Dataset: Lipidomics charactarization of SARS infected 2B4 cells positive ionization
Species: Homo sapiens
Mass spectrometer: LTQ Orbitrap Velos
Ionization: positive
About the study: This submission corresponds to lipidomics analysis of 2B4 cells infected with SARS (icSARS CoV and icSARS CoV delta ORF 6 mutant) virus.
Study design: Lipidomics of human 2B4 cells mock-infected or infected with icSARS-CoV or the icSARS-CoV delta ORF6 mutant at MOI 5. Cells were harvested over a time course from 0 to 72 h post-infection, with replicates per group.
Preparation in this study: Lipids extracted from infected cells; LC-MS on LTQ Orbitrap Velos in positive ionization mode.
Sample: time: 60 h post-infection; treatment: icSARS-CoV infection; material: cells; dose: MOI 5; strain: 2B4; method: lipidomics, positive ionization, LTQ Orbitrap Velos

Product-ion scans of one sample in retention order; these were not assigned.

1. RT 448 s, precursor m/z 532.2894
411.063; 12 | 412.113; 7 | 417.896; 17 | 443.783; 7 | 445.139; 15 | 471.317; 8 | 472.226; 13 | 475.805; 11 | 487.184; 8 | 489.343; 7 | 490.995; 18 | 491.827; 12 | 497.250; 30 | 501.258; 19 | 502.247; 44 | 504.175; 16 | 513.660; 18 | 514.273; 64 | 515.102; 100 | 515.945; 15 | 523.526; 45 | 524.400; 9

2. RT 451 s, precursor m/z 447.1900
119.023; 26 | 120.009; 12 | 133.033; 4 | 150.960; 4 | 174.829; 6 | 221.180; 4 | 279.080; 8 | 283.179; 4 | 297.144; 5 | 306.983; 6 | 327.123; 5 | 333.102; 8 | 352.887; 4 | 387.181; 5 | 401.239; 11 | 411.163; 7 | 417.159; 12 | 428.308; 6 | 429.190; 84 | 430.216; 19 | 431.066; 100 | 438.821; 6

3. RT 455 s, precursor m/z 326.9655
133.004; 5 | 175.006; 5 | 177.114; 4 | 211.089; 5 | 212.196; 4 | 233.206; 8 | 239.166; 3 | 251.032; 76 | 253.148; 9 | 255.139; 6 | 256.203; 11 | 267.134; 7 | 269.154; 18 | 281.160; 22 | 283.201; 4 | 291.243; 3 | 297.145; 6 | 299.132; 4 | 308.218; 11 | 309.131; 100 | 310.176; 5

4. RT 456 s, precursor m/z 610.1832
91.057; 5 | 149.045; 12 | 167.055; 4 | 221.084; 26 | 239.095; 16 | 281.050; 12 | 285.009; 33 | 299.061; 20 | 344.975; 6 | 355.069; 100 | 400.984; 9 | 415.035; 7 | 418.994; 7

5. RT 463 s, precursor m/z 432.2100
119.032; 100 | 120.055; 60 | 133.038; 6 | 135.057; 10 | 251.193; 7 | 252.151; 17 | 268.180; 9 | 279.067; 29 | 280.083; 53 | 308.204; 7 | 310.993; 13 | 312.189; 22 | 318.964; 7 | 320.910; 29 | 321.941; 6 | 322.879; 27 | 343.123; 6 | 344.079; 12 | 397.293; 7 | 402.239; 11 | 414.183; 79 | 415.199; 61

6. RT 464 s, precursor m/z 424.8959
158.885; 100 | 253.137; 4 | 281.045; 5 | 291.236; 5 | 310.081; 4 | 311.090; 9 | 330.966; 9 | 364.275; 8 | 365.304; 6 | 368.151; 9 | 379.231; 9 | 380.199; 6 | 388.251; 6 | 389.211; 12 | 393.183; 8 | 395.137; 22 | 397.166; 7 | 404.915; 5 | 406.162; 40 | 407.163; 84 | 408.112; 31 | 415.828; 7

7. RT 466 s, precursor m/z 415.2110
119.046; 100 | 127.074; 6 | 133.067; 5 | 171.166; 3 | 227.041; 10 | 251.225; 3 | 277.111; 8 | 279.132; 3 | 295.102; 26 | 301.064; 4 | 326.936; 4 | 369.208; 5 | 371.197; 3 | 397.146; 53 | 398.131; 11 | 406.059; 6

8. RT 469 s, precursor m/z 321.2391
221.107; 5 | 251.122; 100 | 275.202; 4 | 279.140; 9 | 291.204; 8 | 293.168; 3 | 303.132; 24 | 304.055; 12

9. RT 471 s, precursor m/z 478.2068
293.035; 11 | 313.125; 9 | 337.299; 5 | 344.185; 5 | 364.129; 5 | 383.998; 8 | 401.237; 12 | 418.169; 8 | 429.194; 6 | 432.255; 6 | 436.814; 86 | 438.010; 6 | 443.161; 25 | 447.335; 11 | 448.229; 12 | 454.857; 24 | 460.088; 100 | 461.154; 90 | 461.929; 23 | 463.078; 6 | 466.175; 4 | 469.698; 11

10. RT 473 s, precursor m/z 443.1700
111.094; 4 | 119.049; 47 | 132.967; 14 | 158.906; 21 | 162.980; 12 | 279.077; 17 | 291.052; 25 | 293.058; 24 | 297.076; 3 | 309.058; 100 | 323.178; 3 | 383.161; 9 | 397.128; 4 | 401.880; 10 | 407.230; 4 | 413.186; 28 | 424.465; 5 | 425.178; 72 | 426.180; 10 | 434.001; 6 | 434.853; 8

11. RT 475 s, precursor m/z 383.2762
165.093; 30 | 209.089; 25 | 247.180; 12 | 269.189; 100 | 313.177; 52 | 337.238; 7 | 365.196; 8

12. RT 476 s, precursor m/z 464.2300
208.077; 10 | 229.172; 6 | 288.191; 7 | 321.320; 21 | 328.134; 7 | 330.315; 6 | 339.255; 100 | 342.227; 8 | 354.286; 9 | 368.244; 8 | 382.297; 15 | 404.028; 6 | 408.230; 9 | 418.170; 7 | 423.014; 11 | 428.247; 7 | 429.202; 7 | 433.828; 7 | 446.160; 78 | 447.154; 96 | 448.129; 6 | 455.829; 19

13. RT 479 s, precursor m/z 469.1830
213.118; 9 | 313.127; 6 | 355.062; 43 | 375.130; 5 | 389.236; 8 | 395.244; 5 | 409.143; 11 | 412.900; 9 | 423.315; 7 | 425.176; 16 | 425.983; 7 | 433.290; 6 | 434.232; 6 | 437.041; 7 | 439.264; 20 | 441.140; 8 | 450.501; 8 | 451.237; 100 | 452.216; 45 | 454.151; 6 | 460.154; 19 | 460.812; 15

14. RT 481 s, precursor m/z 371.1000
241.178; 4 | 259.175; 11 | 301.107; 4 | 325.291; 4 | 327.246; 3 | 353.190; 25 | 355.039; 100

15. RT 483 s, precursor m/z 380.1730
94.017; 6 | 107.966; 17 | 180.980; 30 | 186.060; 6 | 198.991; 13 | 213.053; 8 | 214.970; 8 | 237.263; 7 | 242.958; 10 | 249.130; 6 | 255.027; 8 | 265.177; 25 | 299.017; 100 | 302.746; 6 | 309.203; 35 | 362.446; 6 | 374.927; 11

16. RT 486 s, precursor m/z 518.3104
377.229; 8 | 415.930; 9 | 418.173; 8 | 424.206; 11 | 431.237; 17 | 442.227; 100 | 455.209; 20 | 472.203; 17 | 474.324; 12 | 476.869; 18 | 477.896; 24 | 482.062; 8 | 483.260; 31 | 487.316; 14 | 488.340; 22 | 495.978; 8 | 500.206; 82 | 501.144; 90 | 501.922; 9 | 507.100; 17 | 508.336; 10 | 509.399; 31

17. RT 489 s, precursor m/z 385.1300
165.088; 100 | 166.080; 9 | 166.093; 44 | 181.119; 4 | 202.962; 40 | 209.115; 14 | 210.119; 9 | 220.972; 96 | 247.167; 4 | 248.170; 9 | 263.045; 6 | 269.172; 24 | 270.175; 38 | 271.177; 4 | 314.201; 4 | 338.237; 5

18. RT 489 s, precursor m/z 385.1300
165.090; 3 | 220.957; 12 | 269.180; 7 | 270.170; 12 | 303.053; 100 | 314.181; 7 | 367.248; 5

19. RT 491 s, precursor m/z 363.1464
121.028; 6 | 139.073; 6 | 149.023; 8 | 151.073; 28 | 191.107; 6 | 213.054; 6 | 225.089; 10 | 233.151; 20 | 249.147; 7 | 251.047; 73 | 263.161; 7 | 269.080; 13 | 281.171; 7 | 293.084; 14 | 293.138; 7 | 293.171; 16 | 307.110; 56 | 317.209; 17 | 326.965; 10 | 344.976; 100 | 345.108; 11 | 345.145; 7

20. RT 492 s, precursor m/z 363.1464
99.105; 4 | 149.062; 6 | 195.068; 4 | 247.093; 21 | 249.109; 10 | 265.079; 4 | 269.009; 4 | 273.101; 4 | 281.066; 6 | 293.066; 12 | 303.187; 3 | 307.087; 39 | 317.193; 10 | 319.133; 4 | 327.052; 32 | 328.069; 4 | 328.921; 5 | 331.182; 6 | 333.249; 8 | 335.202; 8 | 345.100; 100 | 346.154; 12

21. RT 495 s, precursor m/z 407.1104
242.994; 6 | 260.077; 5 | 325.008; 100 | 337.114; 5 | 351.160; 4 | 361.109; 6 | 363.198; 3 | 371.311; 6 | 375.126; 4 | 379.210; 4 | 389.182; 52 | 390.176; 7 | 398.112; 10 | 398.781; 6

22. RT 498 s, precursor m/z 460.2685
119.156; 8 | 295.911; 4 | 326.198; 4 | 367.007; 3 | 377.979; 100 | 379.959; 21 | 396.049; 4 | 397.231; 11 | 400.059; 5 | 414.195; 50 | 415.306; 5 | 416.121; 3 | 418.710; 49 | 419.352; 3 | 424.223; 4 | 425.253; 9 | 430.252; 4 | 436.851; 8 | 442.261; 44 | 443.166; 98 | 444.178; 4 | 451.526; 13

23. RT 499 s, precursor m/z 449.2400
119.085; 6 | 260.992; 14 | 337.024; 73 | 393.086; 100

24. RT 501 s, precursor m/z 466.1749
114.974; 5 | 115.050; 6 | 163.115; 7 | 181.844; 7 | 213.109; 6 | 219.922; 6 | 239.948; 7 | 249.285; 6 | 263.189; 8 | 294.318; 9 | 323.271; 7 | 337.023; 16 | 387.756; 6 | 393.085; 100 | 428.927; 6 | 449.148; 9

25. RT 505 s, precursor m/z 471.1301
119.011; 16 | 221.208; 6 | 357.123; 10 | 371.276; 14 | 377.148; 6 | 378.102; 7 | 401.210; 26 | 411.302; 18 | 412.959; 11 | 415.218; 8 | 425.250; 13 | 427.289; 9 | 429.249; 5 | 435.382; 6 | 439.280; 6 | 441.241; 39 | 443.036; 14 | 452.317; 15 | 453.225; 100 | 454.254; 40 | 462.065; 19 | 462.955; 6

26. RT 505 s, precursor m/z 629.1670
151.015; 8 | 181.026; 64 | 313.120; 9 | 337.024; 28 | 369.182; 8 | 393.086; 100 | 449.149; 6 | 493.113; 34 | 517.042; 5 | 573.104; 30 | 629.167; 15

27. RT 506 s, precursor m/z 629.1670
341.254; 7 | 342.299; 6 | 393.055; 31 | 449.218; 10 | 493.096; 23 | 573.110; 100 | 574.091; 5 | 611.376; 11 | 612.331; 5

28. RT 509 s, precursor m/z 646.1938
583.421; 3 | 593.380; 3 | 611.292; 18 | 627.386; 4 | 628.488; 19 | 629.214; 100 | 636.878; 4

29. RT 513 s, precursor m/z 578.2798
239.203; 7 | 265.176; 7 | 385.192; 4 | 393.176; 6 | 443.063; 7 | 444.950; 5 | 469.093; 16 | 493.132; 6 | 497.333; 14 | 515.258; 11 | 518.979; 4 | 525.315; 15 | 532.377; 7 | 533.450; 6 | 534.371; 8 | 543.170; 100 | 547.688; 4 | 548.585; 6 | 560.366; 49 | 561.266; 53 | 569.257; 14 | 570.179; 5

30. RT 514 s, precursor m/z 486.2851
352.147; 10 | 357.110; 7 | 372.179; 12 | 386.221; 6 | 392.190; 6 | 396.245; 6 | 399.167; 23 | 404.051; 6 | 413.039; 16 | 416.122; 7 | 440.264; 11 | 442.157; 9 | 444.975; 9 | 450.374; 10 | 451.320; 20 | 456.036; 10 | 458.264; 8 | 467.396; 7 | 468.274; 100 | 469.205; 91 | 477.102; 16 | 477.977; 17

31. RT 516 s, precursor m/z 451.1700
117.010; 3 | 165.031; 14 | 175.015; 5 | 231.078; 5 | 275.068; 4 | 313.120; 4 | 321.029; 8 | 331.130; 100 | 339.040; 11 | 369.182; 6 | 377.091; 40 | 387.193; 40 | 395.102; 64 | 433.153; 41 | 451.168; 32

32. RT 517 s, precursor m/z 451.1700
331.121; 4 | 387.185; 48 | 394.095; 9 | 395.093; 100 | 405.158; 3 | 433.167; 53 | 434.222; 8

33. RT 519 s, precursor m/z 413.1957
111.043; 7 | 119.039; 17 | 129.067; 14 | 133.010; 30 | 135.110; 7 | 195.149; 12 | 223.149; 20 | 237.190; 9 | 239.105; 35 | 251.114; 34 | 263.199; 6 | 265.163; 7 | 267.122; 7 | 279.095; 36 | 313.143; 33 | 357.091; 6 | 367.219; 8 | 377.178; 7 | 383.285; 20 | 394.373; 8 | 395.204; 100 | 396.167; 10

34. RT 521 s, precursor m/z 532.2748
413.227; 3 | 441.148; 8 | 453.247; 15 | 459.279; 3 | 471.236; 7 | 497.251; 75 | 514.142; 12 | 515.260; 100

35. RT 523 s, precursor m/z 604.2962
469.269; 8 | 485.213; 8 | 487.233; 6 | 513.233; 8 | 525.302; 12 | 543.291; 17 | 569.263; 100 | 586.494; 5 | 587.285; 51

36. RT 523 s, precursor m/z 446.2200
119.044; 4 | 279.226; 3 | 335.081; 9 | 402.206; 3 | 411.189; 9 | 428.258; 25 | 429.191; 100 | 430.137; 41 | 437.221; 3

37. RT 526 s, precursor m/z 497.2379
195.058; 3 | 273.067; 33 | 285.175; 3 | 295.118; 4 | 395.166; 18 | 397.199; 100 | 397.827; 5 | 413.144; 3 | 441.187; 69 | 455.749; 4 | 467.179; 4 | 469.245; 5 | 478.498; 3 | 479.259; 27 | 480.252; 9

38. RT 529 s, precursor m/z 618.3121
273.042; 4 | 291.075; 14 | 373.226; 3 | 483.192; 4 | 486.134; 6 | 499.235; 3 | 504.179; 6 | 505.133; 3 | 509.227; 14 | 527.246; 9 | 555.296; 20 | 565.278; 13 | 572.258; 4 | 575.230; 4 | 582.437; 6 | 583.269; 100 | 588.474; 3 | 599.458; 4 | 600.232; 29 | 601.277; 57 | 606.820; 3 | 609.992; 4

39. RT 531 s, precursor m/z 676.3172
485.215; 7 | 513.006; 5 | 515.173; 4 | 539.264; 4 | 541.284; 23 | 557.268; 11 | 559.400; 9 | 569.294; 7 | 585.191; 14 | 594.842; 5 | 598.361; 4 | 603.242; 70 | 615.420; 6 | 620.307; 5 | 632.329; 10 | 640.388; 5 | 641.348; 58 | 658.125; 49 | 659.280; 100 | 664.153; 6 | 667.922; 6 | 676.317; 15

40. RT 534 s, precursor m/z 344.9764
240.889; 5 | 245.185; 3 | 247.209; 3 | 271.150; 6 | 273.080; 4 | 275.195; 4 | 285.158; 6 | 289.167; 8 | 299.134; 11 | 301.105; 4 | 307.241; 3 | 309.203; 12 | 310.192; 4 | 313.157; 4 | 315.072; 6 | 317.136; 7 | 326.252; 14 | 327.164; 100 | 328.335; 20 | 329.075; 8

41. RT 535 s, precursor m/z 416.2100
119.032; 15 | 120.041; 10 | 199.066; 5 | 249.136; 8 | 296.084; 5 | 304.990; 4 | 373.108; 8 | 381.207; 3 | 398.222; 23 | 399.160; 100

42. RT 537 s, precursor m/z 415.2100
119.042; 100 | 126.998; 7 | 133.019; 7 | 227.113; 3 | 229.127; 7 | 230.069; 9 | 247.085; 5 | 277.080; 7 | 279.099; 5 | 295.090; 28 | 301.067; 3 | 327.051; 4 | 345.140; 4 | 379.215; 4 | 397.229; 45 | 398.148; 37

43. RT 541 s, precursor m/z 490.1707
119.012; 64 | 132.982; 18 | 149.000; 10 | 246.050; 7 | 265.063; 11 | 279.085; 14 | 295.059; 10 | 340.125; 16 | 396.118; 30 | 413.161; 25 | 414.189; 9 | 416.210; 9 | 427.163; 28 | 431.225; 9 | 444.177; 34 | 447.149; 7 | 455.209; 21 | 471.418; 9 | 472.212; 100 | 473.185; 51 | 473.826; 9 | 481.129; 9

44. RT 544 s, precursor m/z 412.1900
132.999; 6 | 134.039; 4 | 209.081; 20 | 227.055; 81 | 244.069; 3 | 394.296; 10 | 395.144; 100

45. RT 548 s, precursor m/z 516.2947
102.107; 35 | 102.128; 100 | 119.086; 42 | 171.044; 28 | 172.050; 31 | 187.988; 26 | 200.074; 31 | 215.918; 31 | 236.918; 28 | 248.025; 37 | 487.104; 46 | 499.072; 67 | 503.193; 28

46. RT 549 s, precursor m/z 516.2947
375.295; 8 | 409.384; 5 | 429.295; 12 | 434.203; 6 | 443.228; 4 | 453.218; 5 | 456.240; 6 | 460.228; 12 | 463.020; 7 | 470.260; 12 | 472.180; 5 | 473.283; 8 | 474.168; 5 | 474.889; 6 | 480.447; 7 | 481.189; 26 | 486.258; 11 | 488.184; 7 | 498.275; 75 | 499.194; 100 | 500.065; 5 | 507.592; 11

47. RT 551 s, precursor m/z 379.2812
233.108; 5 | 265.145; 100 | 303.183; 15 | 309.168; 55 | 333.200; 14 | 349.221; 8 | 361.170; 18 | 362.147; 8

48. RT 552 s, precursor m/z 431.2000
119.045; 100 | 119.996; 17 | 126.974; 6 | 133.014; 15 | 134.014; 7 | 135.026; 73 | 266.119; 4 | 267.105; 12 | 279.095; 17 | 280.104; 23 | 281.141; 51 | 293.077; 5 | 295.082; 14 | 311.107; 18 | 319.032; 15 | 320.121; 7 | 320.906; 8 | 325.163; 12 | 343.165; 14 | 387.221; 5 | 412.201; 26 | 413.192; 54

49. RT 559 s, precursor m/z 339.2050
269.100; 81 | 279.114; 5 | 293.135; 7 | 303.259; 27 | 304.261; 9 | 311.209; 4 | 320.377; 4 | 321.220; 100 | 322.252; 18

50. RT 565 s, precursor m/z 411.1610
110.990; 11 | 119.054; 4 | 133.029; 100 | 196.235; 4 | 210.171; 10 | 211.062; 6 | 215.066; 5 | 237.070; 20 | 243.069; 78 | 261.077; 24 | 265.097; 19 | 267.120; 7 | 277.135; 13 | 293.148; 28 | 305.100; 10 | 317.091; 35 | 337.198; 6 | 355.173; 28 | 365.255; 7 | 383.197; 5 | 393.209; 52 | 394.184; 13

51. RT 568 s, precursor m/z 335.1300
107.009; 7 | 133.020; 11 | 189.158; 4 | 213.116; 5 | 229.053; 4 | 233.042; 4 | 241.067; 100 | 265.088; 17 | 271.230; 14 | 275.201; 3 | 279.098; 5 | 289.181; 11 | 291.238; 4 | 293.163; 5 | 299.160; 8 | 307.136; 10 | 316.162; 7 | 317.146; 62 | 318.131; 6

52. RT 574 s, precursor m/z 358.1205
128.984; 4 | 132.979; 5 | 146.992; 4 | 148.973; 9 | 193.989; 5 | 246.993; 5 | 277.055; 15 | 294.062; 11 | 295.066; 57 | 312.077; 53 | 322.168; 4 | 339.311; 4 | 340.069; 100 | 341.093; 10

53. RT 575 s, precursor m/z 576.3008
265.165; 8 | 425.221; 5 | 439.303; 5 | 457.408; 4 | 462.111; 8 | 485.349; 6 | 503.253; 4 | 513.211; 4 | 515.273; 8 | 516.298; 5 | 523.208; 8 | 530.263; 7 | 532.247; 5 | 533.321; 5 | 540.205; 4 | 541.258; 92 | 546.222; 9 | 547.011; 4 | 558.322; 63 | 559.239; 100 | 559.972; 5 | 567.125; 8

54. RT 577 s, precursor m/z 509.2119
107.049; 4 | 119.086; 13 | 133.064; 12 | 135.080; 4 | 142.860; 3 | 151.074; 5 | 210.121; 3 | 219.098; 6 | 223.134; 4 | 226.179; 7 | 284.255; 3 | 319.162; 3 | 346.267; 3 | 402.879; 3 | 409.150; 5 | 424.170; 100 | 446.425; 3 | 453.173; 59 | 461.194; 4 | 481.205; 5 | 491.224; 6 | 509.214; 64

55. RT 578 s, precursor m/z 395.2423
83.078; 5 | 85.018; 4 | 101.056; 3 | 175.145; 4 | 201.063; 17 | 203.089; 6 | 221.094; 100 | 221.902; 3 | 235.149; 4 | 239.092; 4 | 245.101; 4 | 261.134; 3 | 277.162; 42 | 281.268; 3 | 295.188; 9 | 321.255; 4 | 339.192; 43 | 347.217; 10 | 349.221; 7 | 377.207; 36 | 378.203; 4 | 395.237; 3

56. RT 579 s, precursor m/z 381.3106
311.180; 8 | 328.223; 20 | 329.222; 13 | 335.138; 3 | 345.184; 3 | 346.237; 87 | 347.214; 12 | 363.237; 82 | 364.248; 100

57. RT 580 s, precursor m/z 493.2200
399.104; 4 | 437.225; 5 | 447.286; 3 | 458.171; 30 | 463.054; 6 | 474.355; 6 | 475.266; 27 | 476.178; 100 | 477.044; 4 | 484.147; 5 | 484.796; 4

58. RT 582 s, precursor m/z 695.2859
502.120; 9 | 597.550; 4 | 614.377; 6 | 632.391; 5 | 635.412; 99 | 660.377; 14 | 677.351; 20 | 678.409; 100

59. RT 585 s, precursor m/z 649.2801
336.087; 4 | 420.151; 15 | 458.174; 4 | 512.185; 10 | 514.265; 53 | 530.206; 100 | 532.280; 43 | 558.197; 25 | 570.317; 12 | 576.233; 20 | 588.300; 53 | 589.390; 4 | 613.630; 6 | 614.313; 65 | 630.585; 4 | 631.403; 18 | 632.283; 49

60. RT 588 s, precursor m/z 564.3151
504.407; 13 | 529.273; 30 | 546.235; 25 | 547.302; 100 | 547.927; 4 | 555.573; 3
